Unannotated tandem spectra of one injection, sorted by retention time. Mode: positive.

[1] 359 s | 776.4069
97.0651 (6), 127.0386 (5), 133.0286 (3), 136.0615 (32), 152.0566 (100), 165.8449 (3), 237.0757 (3), 259.1174 (3), 270.2141 (4), 289.1811 (3), 316.1533 (7), 352.0804 (4), 436.1463 (10), 438.1610 (5), 454.1564 (16), 456.1721 (8), 460.3194 (3), 472.1669 (50), 528.9890 (4), 619.3931 (3), 746.2977 (4), 758.3904 (4)

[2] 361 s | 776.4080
81.0706 (3), 82.9118 (4), 90.1273 (2), 97.0650 (7), 99.1267 (2), 121.1010 (3), 127.0383 (3), 136.0618 (8), 152.0566 (100), 153.1208 (2), 203.8691 (2), 259.1172 (3), 295.8565 (3), 316.1533 (5), 436.1465 (11), 438.1600 (4), 454.1560 (10), 472.1667 (43), 555.2042 (3)

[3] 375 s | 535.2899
81.0704 (39), 85.0289 (38), 95.0859 (46), 107.0858 (30), 109.1013 (40), 119.0857 (33), 121.1013 (34), 127.0392 (40), 133.1014 (28), 145.1005 (30), 147.1169 (27), 149.1327 (46), 159.1165 (38), 161.1324 (37), 173.1324 (27), 201.1642 (33), 213.1629 (28), 269.2262 (100), 287.2370 (25), 395.2049 (82), 517.2779 (29), 535.2827 (89)

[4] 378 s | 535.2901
81.0704 (40), 85.0289 (32), 95.0858 (38), 107.0857 (29), 109.0286 (24), 109.1013 (29), 119.0857 (28), 121.1010 (32), 127.0392 (47), 135.1167 (28), 145.0493 (18), 147.1166 (20), 149.1326 (34), 159.1165 (27), 161.1325 (21), 175.1479 (18), 201.1635 (19), 213.1633 (25), 269.2257 (100), 287.2368 (28), 395.2055 (38), 535.2843 (78)

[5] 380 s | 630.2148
69.8882 (3), 122.0547 (4), 199.1330 (8), 201.0382 (6), 313.0522 (22), 316.1537 (100), 335.2872 (6), 340.1512 (44), 356.1442 (7), 378.9665 (4), 490.1663 (12), 518.1971 (39), 630.2118 (83)

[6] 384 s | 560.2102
138.1203 (2), 186.0976 (2), 237.8903 (2), 243.0473 (2), 284.1308 (2), 316.1542 (100), 340.1099 (3), 340.1516 (60), 366.1211 (2), 366.2193 (2), 560.2092 (84)

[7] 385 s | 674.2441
63.8951 (1), 115.0968 (1), 145.0355 (1), 229.0862 (2), 231.0881 (4), 250.1063 (9), 262.1072 (33), 284.1272 (2), 296.0556 (2), 300.1234 (3), 301.1319 (2), 316.1541 (100), 317.1577 (3), 335.2508 (3), 335.2854 (3), 335.3181 (3), 355.2735 (2), 403.6736 (2), 461.0374 (1), 478.1861 (13), 674.2426 (6)

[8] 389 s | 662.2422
59.9625 (1), 62.9558 (2), 144.8546 (2), 231.2574 (2), 269.0634 (16), 269.0882 (3), 288.1968 (13), 298.2159 (14), 316.1540 (84), 316.2267 (35), 329.9982 (2), 338.1376 (2), 338.9636 (2), 340.1514 (69), 345.0792 (4), 356.1478 (2), 518.1974 (7), 522.7368 (2), 586.2252 (100), 618.2486 (6), 620.2453 (4), 662.2402 (27)

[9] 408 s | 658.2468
119.0456 (3), 119.8691 (3), 163.0395 (4), 194.9016 (3), 201.0368 (8), 300.1233 (9), 306.0635 (3), 316.1542 (100), 340.1519 (24), 341.0841 (13), 356.1463 (9), 379.6690 (3), 443.7705 (4), 518.1994 (71), 658.2416 (45)

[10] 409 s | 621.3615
54.9388 (2), 63.9877 (2), 73.0656 (2), 88.0616 (2), 98.9053 (2), 124.0316 (2), 297.0946 (8), 299.1100 (13), 300.1215 (2), 345.2409 (10), 347.2562 (20), 351.2591 (2), 514.5484 (2), 535.3193 (2), 621.3606 (100)

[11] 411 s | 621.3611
99.0868 (2), 129.1264 (3), 131.9641 (3), 198.9137 (3), 297.0952 (12), 299.1110 (9), 301.1261 (4), 345.2396 (8), 347.2558 (18), 544.1204 (2), 621.3598 (100)

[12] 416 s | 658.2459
60.9597 (5), 98.8623 (5), 134.9829 (6), 201.0370 (9), 316.1536 (61), 317.1577 (51), 318.1600 (63), 340.1500 (43), 341.0842 (13), 341.1551 (32), 342.0876 (15), 342.1557 (32), 343.0897 (14), 518.2008 (16), 519.2039 (40), 520.2058 (100), 644.5552 (7)

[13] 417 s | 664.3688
265.0096 (2), 270.1848 (10), 288.1955 (51), 298.2161 (27), 300.1219 (2), 316.1547 (3), 316.2269 (100), 335.2738 (2), 335.3075 (3), 335.3409 (2), 590.2964 (4), 664.3630 (2)

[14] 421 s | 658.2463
156.1069 (4), 201.0361 (8), 286.1452 (4), 300.1221 (5), 316.1540 (100), 340.1516 (63), 341.0837 (18), 356.1465 (11), 518.2004 (35), 589.0264 (4), 658.2465 (88)

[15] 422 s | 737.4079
211.2402 (3), 258.0435 (4), 267.1414 (3), 297.0952 (16), 299.1104 (20), 315.2486 (3), 316.1546 (6), 317.1600 (4), 343.2211 (4), 345.2401 (13), 417.1718 (9), 505.2781 (6), 523.2919 (6), 601.3326 (17), 619.3447 (100), 719.3942 (9), 737.4025 (27)

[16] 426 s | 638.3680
69.0702 (2), 87.9927 (2), 222.0585 (2), 256.0600 (3), 262.1068 (6), 271.0833 (2), 272.0918 (8), 304.1557 (2), 316.1541 (7), 317.1574 (3), 318.1683 (9), 322.1657 (3), 328.1537 (4), 335.3083 (3), 335.3414 (3), 336.1801 (38), 382.3063 (2), 390.1772 (2), 510.2509 (3), 564.2954 (27), 582.3087 (6), 638.3678 (100)

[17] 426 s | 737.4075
54.9762 (3), 115.9071 (4), 133.9053 (4), 138.9400 (4), 259.7704 (4), 289.0523 (6), 297.0939 (10), 299.1096 (53), 316.1548 (13), 317.1579 (6), 343.2235 (15), 345.2401 (13), 405.1896 (4), 417.1707 (20), 505.2735 (4), 601.3333 (11), 619.3444 (100), 737.4059 (25)

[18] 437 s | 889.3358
74.0490 (1), 92.9314 (1), 137.9230 (1), 204.1055 (2), 258.3196 (2), 300.1223 (3), 316.1540 (100), 317.1574 (2), 338.1358 (17), 456.1623 (44), 477.0147 (2), 500.4956 (2), 716.8721 (2)

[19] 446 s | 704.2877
106.0252 (2), 169.8232 (2), 183.2060 (1), 269.0628 (12), 316.1537 (58), 340.1515 (52), 345.2779 (2), 356.1456 (2), 387.1276 (3), 495.2667 (4), 518.2007 (5), 551.3311 (2), 586.2258 (100), 607.3828 (3), 660.2964 (3), 673.7087 (2), 704.2887 (13)

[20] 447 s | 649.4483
59.0499 (4), 131.1066 (6), 177.0882 (91), 193.1196 (38), 207.0987 (52), 223.1300 (100), 251.1254 (2), 253.1405 (62), 267.1556 (2), 269.1716 (8), 283.1508 (4), 297.1665 (1), 299.1822 (10), 307.1873 (1), 316.1525 (1), 339.2143 (2), 369.2245 (4), 499.3250 (1)

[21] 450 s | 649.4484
59.0499 (4), 131.1067 (6), 177.0882 (95), 193.1195 (36), 207.0987 (55), 223.1299 (100), 251.1253 (3), 253.1404 (60), 267.1564 (1), 269.1719 (8), 283.1505 (4), 297.1666 (2), 299.1825 (8), 300.1232 (1), 307.1873 (1), 316.1540 (9), 339.2129 (2), 369.2242 (6), 383.2397 (1)

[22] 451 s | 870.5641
300.1232 (1), 316.1538 (4), 317.1571 (1), 459.2183 (3), 460.2236 (2), 492.2515 (3), 516.2485 (1), 519.2386 (12), 520.2460 (8), 531.2384 (12), 532.2441 (1), 533.2547 (4), 548.2775 (7), 559.2359 (1), 560.2419 (2), 577.2431 (1), 591.2603 (11), 592.2675 (23), 593.2724 (3), 594.2789 (1), 838.5352 (3), 870.5639 (100)

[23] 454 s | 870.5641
300.1214 (1), 316.1543 (3), 317.1559 (1), 459.2173 (4), 460.2255 (2), 492.2509 (3), 503.2441 (1), 505.2207 (1), 516.2538 (1), 519.2388 (13), 520.2462 (9), 531.2386 (13), 532.2493 (1), 533.2541 (5), 548.2779 (7), 560.2420 (2), 591.2599 (11), 592.2672 (24), 593.2730 (3), 594.2753 (1), 838.5402 (3), 870.5638 (100)

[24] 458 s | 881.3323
262.1071 (1), 268.0970 (2), 300.1227 (100), 316.1539 (61), 334.1644 (13)

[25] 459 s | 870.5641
300.1230 (1), 316.1537 (5), 317.1568 (2), 318.1599 (1), 459.2170 (3), 460.2242 (2), 492.2522 (2), 505.2213 (1), 516.2516 (1), 519.2385 (12), 520.2459 (9), 531.2386 (12), 532.2449 (1), 533.2538 (5), 548.2772 (6), 560.2413 (2), 591.2597 (10), 592.2670 (24), 593.2738 (4), 594.2794 (1), 838.5370 (3), 870.5636 (100)

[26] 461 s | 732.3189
89.0601 (1), 184.0727 (1), 201.0366 (2), 287.0367 (1), 297.0943 (17), 300.1223 (3), 316.1539 (88), 338.1364 (2), 340.1516 (72), 356.1467 (2), 415.1567 (4), 518.1992 (15), 560.2079 (2), 586.1891 (3), 604.1993 (2), 614.2564 (100), 688.3279 (4), 732.3189 (24)

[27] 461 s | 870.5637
300.1217 (1), 316.1539 (8), 317.1571 (2), 459.2171 (3), 460.2257 (2), 492.2522 (3), 503.2425 (1), 505.2230 (1), 516.2506 (2), 519.2385 (13), 520.2462 (9), 531.2385 (12), 532.2461 (1), 533.2540 (6), 548.2781 (6), 560.2407 (2), 591.2596 (11), 592.2672 (25), 593.2751 (4), 594.2798 (1), 838.5380 (4), 870.5636 (100)

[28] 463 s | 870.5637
316.1540 (11), 317.1574 (2), 459.2170 (3), 460.2254 (2), 492.2513 (2), 503.2451 (1), 505.2200 (1), 516.2505 (1), 519.2386 (13), 520.2463 (9), 531.2385 (12), 532.2471 (1), 533.2539 (5), 548.2773 (6), 560.2418 (2), 591.2597 (11), 592.2669 (24), 593.2750 (5), 594.2773 (1), 838.5377 (3), 855.5381 (1), 870.5636 (100)

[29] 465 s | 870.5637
316.1541 (4), 317.1581 (1), 459.2177 (3), 460.2248 (2), 492.2511 (3), 503.2436 (1), 505.2210 (1), 516.2521 (1), 519.2383 (13), 520.2460 (9), 531.2382 (13), 532.2477 (1), 533.2538 (6), 534.2622 (1), 548.2775 (7), 560.2407 (2), 591.2596 (10), 592.2668 (24), 593.2738 (4), 594.2767 (1), 838.5364 (4), 870.5634 (100)

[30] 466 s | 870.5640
316.1543 (3), 459.2176 (4), 460.2247 (2), 492.2515 (3), 503.2424 (1), 505.2216 (1), 516.2510 (1), 519.2385 (12), 520.2463 (9), 531.2385 (13), 532.2462 (1), 533.2540 (5), 534.2584 (1), 548.2775 (7), 559.2340 (1), 560.2425 (2), 591.2597 (11), 592.2670 (24), 593.2742 (4), 594.2799 (1), 838.5373 (4), 870.5636 (100)

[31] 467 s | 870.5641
316.1534 (1), 459.2171 (3), 460.2253 (2), 491.2433 (1), 492.2513 (3), 503.2410 (1), 505.2203 (1), 516.2534 (1), 519.2383 (13), 520.2457 (9), 531.2385 (13), 532.2444 (1), 533.2536 (6), 534.2579 (1), 548.2775 (6), 560.2413 (2), 591.2593 (11), 592.2668 (25), 593.2745 (4), 594.2747 (1), 838.5366 (4), 870.5634 (100)

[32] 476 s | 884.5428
316.1544 (5), 473.1964 (2), 474.2039 (4), 500.2232 (1), 506.2301 (3), 517.2223 (3), 529.2208 (1), 530.2307 (3), 533.2177 (18), 534.2250 (9), 545.2178 (35), 546.2239 (4), 547.2332 (10), 562.2576 (7), 573.2128 (2), 574.2204 (5), 590.2527 (1), 605.2388 (37), 606.2455 (28), 607.2538 (5), 852.5164 (9), 884.5428 (100)

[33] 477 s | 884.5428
316.1537 (5), 473.1965 (3), 474.2041 (3), 500.2214 (1), 506.2301 (3), 517.2234 (3), 530.2294 (3), 533.2175 (17), 534.2247 (8), 545.2178 (36), 546.2223 (3), 547.2333 (11), 562.2571 (8), 573.2117 (2), 574.2196 (4), 590.2531 (1), 605.2389 (38), 606.2458 (30), 607.2537 (5), 608.2593 (1), 852.5168 (7), 884.5430 (100)

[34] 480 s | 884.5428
316.1541 (5), 473.1959 (3), 474.2044 (3), 500.2186 (1), 506.2314 (2), 517.2234 (3), 530.2296 (3), 533.2177 (18), 534.2250 (8), 545.2179 (34), 546.2226 (3), 547.2335 (10), 562.2576 (7), 573.2132 (2), 574.2197 (5), 590.2498 (1), 605.2390 (35), 606.2457 (29), 607.2536 (5), 608.2556 (1), 852.5167 (7), 884.5430 (100)

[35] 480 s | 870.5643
459.2176 (3), 460.2252 (2), 492.2516 (3), 503.2456 (1), 505.2192 (1), 516.2518 (1), 519.2385 (13), 520.2460 (9), 531.2385 (13), 532.2455 (1), 533.2539 (6), 548.2778 (6), 560.2397 (2), 577.2438 (1), 591.2595 (11), 592.2669 (25), 593.2741 (3), 594.2806 (1), 838.5374 (3), 855.5411 (1), 870.5636 (100)

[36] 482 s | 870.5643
316.1537 (1), 459.2168 (3), 460.2246 (2), 492.2516 (3), 503.2470 (1), 505.2224 (1), 516.2511 (1), 519.2383 (12), 520.2458 (9), 531.2384 (12), 532.2439 (1), 533.2539 (5), 548.2776 (7), 560.2420 (2), 577.2453 (1), 591.2595 (11), 592.2668 (25), 593.2745 (3), 594.2786 (1), 838.5363 (3), 870.5637 (100)

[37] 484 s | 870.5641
459.2166 (3), 460.2252 (3), 492.2516 (3), 503.2440 (1), 505.2220 (1), 516.2526 (1), 519.2386 (13), 520.2462 (9), 531.2386 (13), 532.2459 (1), 533.2545 (5), 548.2778 (6), 559.2306 (1), 560.2404 (2), 577.2434 (1), 591.2598 (11), 592.2670 (26), 593.2747 (3), 594.2781 (1), 838.5389 (4), 870.5637 (100)

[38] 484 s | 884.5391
133.0858 (2), 316.1528 (2), 473.1954 (3), 474.2036 (3), 500.2195 (1), 506.2306 (3), 517.2230 (3), 530.2298 (3), 533.2175 (19), 534.2252 (10), 545.2178 (36), 546.2230 (4), 547.2336 (11), 562.2574 (6), 573.2142 (2), 574.2198 (5), 605.2389 (39), 606.2458 (30), 607.2540 (5), 608.2586 (1), 852.5179 (9), 884.5430 (100)

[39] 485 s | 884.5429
316.1540 (3), 473.1960 (3), 474.2029 (4), 500.2204 (1), 506.2304 (2), 517.2234 (3), 530.2297 (3), 533.2176 (19), 534.2247 (9), 545.2178 (36), 546.2228 (4), 547.2332 (12), 548.2361 (1), 562.2570 (8), 573.2112 (2), 574.2194 (5), 605.2389 (38), 606.2456 (31), 607.2538 (7), 608.2574 (1), 852.5166 (7), 884.5428 (100)

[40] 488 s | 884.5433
316.1541 (2), 473.1968 (3), 474.2035 (3), 500.2230 (1), 506.2305 (3), 517.2233 (3), 530.2311 (3), 533.2177 (18), 534.2248 (9), 545.2180 (34), 546.2218 (4), 547.2335 (12), 562.2562 (7), 573.2092 (2), 574.2186 (5), 590.2542 (1), 605.2390 (37), 606.2457 (32), 607.2540 (6), 608.2568 (2), 852.5169 (7), 884.5428 (100)

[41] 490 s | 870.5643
459.2172 (4), 460.2255 (2), 492.2516 (3), 503.2429 (1), 505.2207 (1), 516.2497 (1), 519.2383 (13), 520.2463 (9), 531.2386 (13), 532.2478 (1), 533.2537 (6), 534.2592 (1), 548.2775 (7), 560.2407 (2), 576.2776 (1), 577.2404 (1), 591.2595 (11), 592.2668 (26), 593.2743 (4), 594.2776 (1), 838.5372 (3), 870.5635 (100)

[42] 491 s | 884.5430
316.1539 (2), 473.1950 (2), 474.2036 (3), 506.2307 (2), 517.2231 (3), 530.2309 (3), 533.2174 (18), 534.2247 (9), 545.2180 (33), 546.2230 (4), 547.2333 (11), 548.2349 (1), 562.2571 (7), 573.2123 (2), 574.2195 (5), 590.2514 (1), 605.2390 (37), 606.2456 (28), 607.2542 (7), 608.2565 (1), 852.5172 (7), 884.5432 (100)

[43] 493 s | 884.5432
316.1538 (3), 473.1961 (3), 474.2048 (4), 500.2216 (1), 506.2304 (2), 517.2233 (4), 530.2302 (3), 533.2176 (20), 534.2255 (10), 545.2178 (37), 546.2231 (4), 547.2332 (13), 548.2370 (1), 562.2573 (7), 573.2093 (2), 574.2206 (4), 605.2388 (39), 606.2456 (31), 607.2543 (7), 608.2571 (2), 852.5163 (8), 884.5426 (100)

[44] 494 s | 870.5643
459.2170 (3), 460.2252 (3), 461.2326 (1), 492.2514 (3), 503.2430 (1), 505.2220 (1), 516.2492 (1), 519.2386 (14), 520.2462 (10), 531.2386 (13), 532.2472 (1), 533.2538 (6), 534.2621 (1), 548.2781 (7), 560.2411 (2), 577.2444 (1), 591.2596 (11), 592.2669 (27), 593.2755 (4), 594.2811 (1), 838.5376 (4), 870.5637 (100)

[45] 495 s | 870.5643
459.2169 (3), 460.2250 (2), 492.2515 (3), 503.2447 (1), 505.2203 (1), 516.2482 (1), 519.2386 (12), 520.2462 (9), 531.2384 (13), 532.2455 (1), 533.2539 (5), 548.2776 (6), 560.2408 (2), 591.2595 (11), 592.2667 (25), 593.2741 (3), 594.2804 (1), 838.5366 (3), 870.5634 (100)

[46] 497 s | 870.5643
459.2170 (4), 460.2245 (3), 492.2512 (3), 503.2444 (1), 505.2218 (1), 516.2495 (1), 519.2383 (12), 520.2462 (9), 531.2385 (13), 532.2454 (1), 533.2545 (5), 534.2598 (1), 548.2780 (6), 559.2342 (1), 560.2399 (2), 591.2596 (10), 592.2668 (24), 593.2745 (4), 594.2811 (1), 838.5380 (4), 855.5414 (1), 870.5636 (100)

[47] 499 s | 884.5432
473.1966 (3), 474.2042 (4), 500.2198 (1), 505.2236 (1), 506.2318 (3), 517.2226 (4), 530.2311 (2), 533.2177 (19), 534.2255 (10), 545.2181 (36), 546.2229 (3), 547.2335 (13), 548.2378 (1), 562.2562 (8), 573.2107 (2), 574.2192 (5), 605.2390 (37), 606.2457 (30), 607.2544 (7), 608.2584 (2), 852.5174 (8), 884.5429 (100)

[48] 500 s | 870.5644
459.2170 (3), 460.2246 (2), 492.2527 (3), 503.2453 (1), 505.2197 (1), 516.2516 (1), 519.2384 (13), 520.2462 (9), 531.2385 (12), 532.2433 (1), 533.2538 (6), 548.2775 (7), 560.2405 (2), 577.2447 (1), 591.2596 (10), 592.2670 (25), 593.2744 (4), 594.2776 (1), 838.5365 (3), 855.5471 (1), 870.5637 (100)

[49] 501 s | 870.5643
459.2170 (3), 460.2242 (3), 492.2520 (3), 503.2436 (1), 505.2195 (1), 516.2527 (1), 519.2384 (13), 520.2458 (10), 531.2386 (13), 532.2463 (1), 533.2540 (6), 548.2776 (6), 560.2426 (2), 591.2596 (11), 592.2668 (25), 593.2745 (4), 594.2806 (1), 838.5376 (3), 870.5635 (100)

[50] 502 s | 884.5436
473.1960 (2), 474.2033 (4), 475.2119 (1), 506.2316 (3), 517.2236 (3), 530.2302 (3), 533.2175 (18), 534.2242 (9), 545.2177 (34), 546.2243 (3), 547.2333 (11), 548.2363 (1), 562.2572 (6), 573.2137 (2), 574.2198 (5), 590.2534 (1), 605.2388 (37), 606.2457 (28), 607.2535 (6), 608.2590 (1), 852.5173 (7), 884.5428 (100)

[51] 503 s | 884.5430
473.1953 (3), 474.2039 (4), 500.2180 (1), 506.2311 (3), 517.2222 (3), 530.2310 (3), 533.2175 (18), 534.2244 (9), 545.2179 (34), 546.2235 (3), 547.2335 (11), 548.2325 (1), 562.2563 (8), 573.2128 (2), 574.2194 (4), 579.2592 (1), 605.2388 (38), 606.2458 (29), 607.2540 (6), 608.2603 (1), 852.5181 (8), 884.5428 (100)

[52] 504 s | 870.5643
459.2172 (4), 460.2253 (3), 491.2438 (1), 492.2520 (3), 503.2434 (1), 505.2235 (1), 516.2508 (1), 519.2384 (12), 520.2460 (9), 531.2385 (13), 532.2434 (1), 533.2538 (6), 548.2774 (6), 559.2338 (1), 560.2426 (2), 591.2595 (11), 592.2669 (23), 593.2740 (4), 594.2796 (1), 838.5380 (3), 855.5413 (1), 870.5635 (100)

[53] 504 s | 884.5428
473.1963 (3), 474.2045 (4), 500.2218 (1), 506.2310 (3), 517.2223 (3), 530.2305 (3), 533.2176 (19), 534.2248 (9), 545.2180 (36), 546.2237 (4), 547.2336 (12), 562.2565 (7), 573.2115 (2), 574.2192 (4), 579.2616 (1), 590.2524 (1), 605.2391 (37), 606.2460 (29), 607.2538 (6), 608.2585 (1), 852.5173 (7), 884.5430 (100)

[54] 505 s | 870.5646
459.2172 (3), 460.2252 (3), 492.2511 (3), 503.2425 (1), 505.2207 (1), 516.2524 (2), 519.2386 (13), 520.2462 (9), 531.2386 (14), 532.2442 (1), 533.2541 (5), 548.2781 (6), 559.2319 (1), 560.2426 (2), 576.2722 (1), 591.2599 (11), 592.2670 (25), 593.2748 (3), 594.2826 (1), 838.5372 (3), 870.5638 (100)

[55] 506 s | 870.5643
459.2167 (4), 460.2250 (2), 461.2334 (1), 492.2519 (3), 503.2429 (1), 505.2202 (1), 516.2510 (1), 519.2385 (13), 520.2463 (9), 531.2385 (11), 532.2461 (1), 533.2543 (5), 548.2776 (7), 560.2405 (2), 591.2597 (10), 592.2668 (24), 593.2751 (3), 594.2780 (1), 838.5372 (4), 855.5372 (1), 870.5637 (100)

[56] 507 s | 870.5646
459.2184 (3), 460.2258 (3), 492.2519 (3), 503.2472 (1), 505.2248 (1), 516.2517 (2), 519.2388 (12), 520.2458 (8), 531.2390 (12), 531.3187 (1), 532.2438 (1), 533.2546 (6), 534.2654 (1), 548.2791 (5), 560.2401 (1), 577.2439 (1), 591.2598 (10), 592.2673 (23), 593.2750 (6), 594.2805 (2), 838.5392 (3), 870.5641 (100)

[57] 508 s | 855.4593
144.9803 (2), 182.9960 (3), 201.0072 (4), 240.9686 (3), 246.9570 (2), 264.9688 (11), 282.9792 (40), 300.9898 (18), 305.9955 (4), 313.2731 (19), 317.1782 (14), 335.1887 (3), 335.2573 (15), 341.0217 (9), 359.0317 (5), 373.2027 (4), 577.2349 (94), 595.2458 (18), 599.2191 (85), 617.2289 (12), 618.2609 (8), 855.4586 (100)

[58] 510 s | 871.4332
198.9686 (11), 262.9308 (9), 280.9415 (7), 298.9519 (24), 313.2734 (79), 333.1507 (100), 335.2573 (43), 336.9676 (12), 354.9778 (26), 372.9881 (58), 385.2042 (8), 407.1882 (20), 533.2534 (26), 573.4880 (5), 592.2669 (25), 593.2056 (6), 593.2781 (59), 611.2181 (47), 615.1914 (37), 633.2040 (29), 645.4133 (5), 652.2422 (5)

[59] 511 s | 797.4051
82.9091 (3), 163.9095 (3), 226.9402 (11), 239.2363 (3), 244.9500 (4), 282.9659 (11), 308.1899 (3), 311.2554 (4), 331.1357 (5), 333.1506 (100), 335.2569 (4), 335.3264 (7), 335.3613 (5), 389.1776 (8), 463.1535 (12), 469.1440 (29), 549.2449 (3), 554.6401 (4), 571.4724 (10), 746.1287 (4)

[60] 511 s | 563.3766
51.9987 (1), 59.0498 (2), 66.8845 (1), 131.1067 (4), 177.0882 (95), 193.1198 (11), 207.0986 (100), 223.1299 (46), 253.1405 (67), 253.1674 (3), 271.1536 (2), 276.1797 (2), 283.1510 (22), 299.1829 (4), 329.1926 (21), 369.2237 (6), 471.1606 (2), 526.6140 (2)

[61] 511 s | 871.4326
198.9687 (13), 262.9309 (10), 280.9416 (8), 298.9522 (24), 313.2731 (79), 333.1506 (100), 335.2575 (46), 336.9674 (17), 354.9773 (27), 372.9887 (53), 385.2047 (7), 407.1891 (25), 533.2549 (23), 573.4869 (5), 592.2703 (15), 593.2173 (5), 593.2839 (31), 611.2175 (53), 615.1913 (34), 633.2024 (29), 652.2451 (5), 747.5137 (6)

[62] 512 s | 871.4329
198.9687 (10), 262.9300 (9), 280.9421 (8), 298.9510 (18), 313.2737 (68), 333.1509 (100), 335.2577 (46), 336.9661 (11), 354.9781 (21), 372.9884 (52), 385.2025 (10), 407.1873 (19), 449.1940 (5), 533.2543 (15), 573.4858 (5), 592.2648 (12), 593.1957 (7), 593.2844 (21), 611.2178 (41), 615.1912 (30), 633.2012 (28), 683.3234 (5)

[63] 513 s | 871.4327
198.9689 (12), 262.9297 (10), 280.9419 (5), 298.9518 (23), 313.2731 (69), 318.9600 (5), 333.1510 (100), 335.2574 (39), 336.9669 (15), 354.9782 (28), 372.9883 (59), 407.1876 (17), 449.1971 (6), 533.2542 (12), 551.5778 (5), 592.2667 (8), 593.1957 (6), 593.2827 (19), 611.2177 (40), 615.1939 (26), 633.2040 (28), 640.3195 (5)

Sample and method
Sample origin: Ptelea trifoliata
Instrument: Orbitrap Fusion
Sample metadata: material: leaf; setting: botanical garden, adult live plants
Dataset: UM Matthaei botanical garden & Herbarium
